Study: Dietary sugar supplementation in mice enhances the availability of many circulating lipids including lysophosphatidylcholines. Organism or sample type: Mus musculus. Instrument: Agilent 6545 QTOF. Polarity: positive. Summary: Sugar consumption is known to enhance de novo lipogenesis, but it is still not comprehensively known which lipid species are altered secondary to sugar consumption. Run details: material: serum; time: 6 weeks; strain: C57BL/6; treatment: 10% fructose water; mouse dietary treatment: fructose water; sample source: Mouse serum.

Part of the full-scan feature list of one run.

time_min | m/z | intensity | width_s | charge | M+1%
26.26 | 283.3 | 1.1e3 | 11 | - | -
26.27 | 766.5 | 2.9e2 | 6 | - | -
26.27 | 849.5 | 2.8e2 | 2 | - | -
26.28 | 515.4 | 1.4e3 | 3 | - | -
26.32 | 744.5 | 3.3e2 | 8 | - | -
26.32 | 722.5 | 2.6e2 | 4 | - | -
26.35 | 478.4 | 4.0e2 | 9 | - | -
26.35 | 526.4 | 3.4e2 | 9 | - | -
26.37 | 488.4 | 4.0e2 | 36 | - | -
26.37 | 482.4 | 3.4e2 | 15 | - | -
26.38 | 239.2 | 5.5e2 | 31 | - | -
26.41 | 908.6 | 3.7e2 | 4 | - | -
26.41 | 678.5 | 3.1e2 | 5 | - | -
26.41 | 788.5 | 2.8e2 | 7 | - | -
26.44 | 836.6 | 3.5e2 | 10 | - | -
26.46 | 369.4 | 6.1e2 | 8 | - | -
26.58 | 672.4 | 3.4e2 | 21 | - | -
26.60 | 283.3 | 1.0e3 | 7 | - | -
26.61 | 678.5 | 2.8e2 | 9 | - | -
26.61 | 482.4 | 3.7e2 | 5 | - | -
26.66 | 908.6 | 2.7e2 | 7 | - | -
26.67 | 283.3 | 9.2e2 | 4 | - | -
26.67 | 478.4 | 4.1e2 | 15 | - | -
26.68 | 700.4 | 3.6e2 | 11 | - | -
26.70 | 936.6 | 4.2e2 | 10 | - | -
26.72 | 482.4 | 3.9e2 | 6 | - | -
26.75 | 788.5 | 2.8e2 | 5 | - | -
26.77 | 656.4 | 4.0e2 | 7 | - | -
26.77 | 744.5 | 3.1e2 | 11 | - | -
26.88 | 482.4 | 3.1e2 | 5 | - | -
26.88 | 722.5 | 2.8e2 | 10 | - | -
26.89 | 820.5 | 3.2e2 | 4 | - | -
26.89 | 908.6 | 3.0e2 | 4 | - | -
26.92 | 700.4 | 3.5e2 | 5 | - | -
26.93 | 744.5 | 2.7e2 | 5 | - | -
